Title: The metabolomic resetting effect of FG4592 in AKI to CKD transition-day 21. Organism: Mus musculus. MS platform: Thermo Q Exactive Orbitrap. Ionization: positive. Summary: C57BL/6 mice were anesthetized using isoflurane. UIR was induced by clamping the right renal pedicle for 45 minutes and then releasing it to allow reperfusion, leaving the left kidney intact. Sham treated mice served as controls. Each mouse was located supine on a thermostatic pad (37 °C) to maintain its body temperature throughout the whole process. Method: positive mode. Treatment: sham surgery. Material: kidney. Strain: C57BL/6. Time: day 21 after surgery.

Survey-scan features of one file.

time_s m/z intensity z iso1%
180 136.1 3.7e5 - -
180 140.0 2.1e5 - -
181 186.1 1.9e6 - -
181 127.1 1.1e6 - -
181 139.0 3.8e5 - -
181 167.0 3.3e5 - -
181 246.1 3.1e5 - -
181 163.0 2.9e5 - -
181 135.1 2.6e5 - -
181 164.1 2.4e5 - -
181 158.0 2.2e5 - -
181 188.1 2.1e5 - -
182 150.0 1.8e6 - -
182 138.1 1.7e6 - -
182 150.1 3.8e5 - -
182 162.1 3.7e5 - -
182 152.1 3.6e5 - -
184 280.2 3.9e6 - -
184 153.0 2.9e6 1 5
184 127.0 2.5e6 - -
184 130.1 7.6e5 - -
184 151.1 3.9e5 - -
184 268.1 3.5e5 - -
184 400.2 3.5e5 - -
184 392.3 3.1e5 - -
184 232.0 2.6e5 - -
185 160.0 8.8e5 - -
185 156.0 8.2e5 - -
185 129.1 7.6e5 - -
185 282.1 6.7e5 1 20
185 182.1 4.6e5 - -
185 303.1 3.5e5 - -
185 187.1 3.2e5 - -
185 199.1 2.4e5 - -
185 265.1 2.1e5 - -
187 116.1 1.9e6 - -
187 113.0 1.7e6 - -
187 126.1 9.5e5 - -
187 114.1 7.9e5 - -
187 115.0 6.6e5 - -
187 150.1 5.0e5 - -
187 140.1 4.9e5 - -
187 231.2 4.7e5 - -
187 110.1 4.1e5 - -
187 447.2 3.5e5 - -
187 173.1 3.5e5 - -
187 86.1 2.3e5 - -
188 294.2 3.0e6 1 14
188 410.3 2.7e6 1 24
188 127.0 2.6e6 - -
188 202.2 1.2e6 - -
188 126.1 1.1e6 - -
188 183.0 8.1e5 - -
188 160.0 7.8e5 - -
188 224.1 7.0e5 - -
188 119.1 5.3e5 - -
188 158.1 5.1e5 - -
188 99.1 4.6e5 - -
188 98.1 3.9e5 - -
188 152.1 3.8e5 - -
188 206.1 3.7e5 - -
188 317.1 3.5e5 - -
188 111.0 3.0e5 - -
188 140.0 2.7e5 - -
188 112.1 2.6e5 - -
188 204.1 2.2e5 - -
188 363.1 2.2e5 - -
190 276.1 1.8e6 1 12
190 166.1 7.8e5 - -
190 156.1 6.3e5 - -
190 143.1 2.1e5 - -
191 159.0 1.4e6 - -
191 246.1 8.0e5 - -
191 169.1 3.1e5 - -
191 147.1 2.5e5 - -
191 179.1 2.1e5 - -
193 264.1 3.0e6 - -
193 294.2 2.7e6 - -
193 154.0 1.8e6 1 15
193 171.1 1.7e6 - -
193 126.1 1.1e6 1 17
193 154.0 5.1e5 - -
193 136.0 3.4e5 - -
193 115.1 2.1e5 - -
194 144.1 1.2e6 - -
195 160.0 1.0e6 - -
195 156.0 7.3e5 1 18
195 144.1 6.5e5 - -
195 158.1 5.2e5 1 12
195 237.2 4.4e5 - -
195 140.1 4.1e5 - -
195 206.0 3.4e5 - -
195 211.1 2.8e5 - -
195 117.1 2.2e5 - -
197 127.0 2.5e6 1 12
197 126.1 9.9e5 1 18
197 127.1 8.4e5 - -
197 147.1 2.3e5 - -
197 174.1 2.2e5 - -
198 276.1 2.4e6 1 13
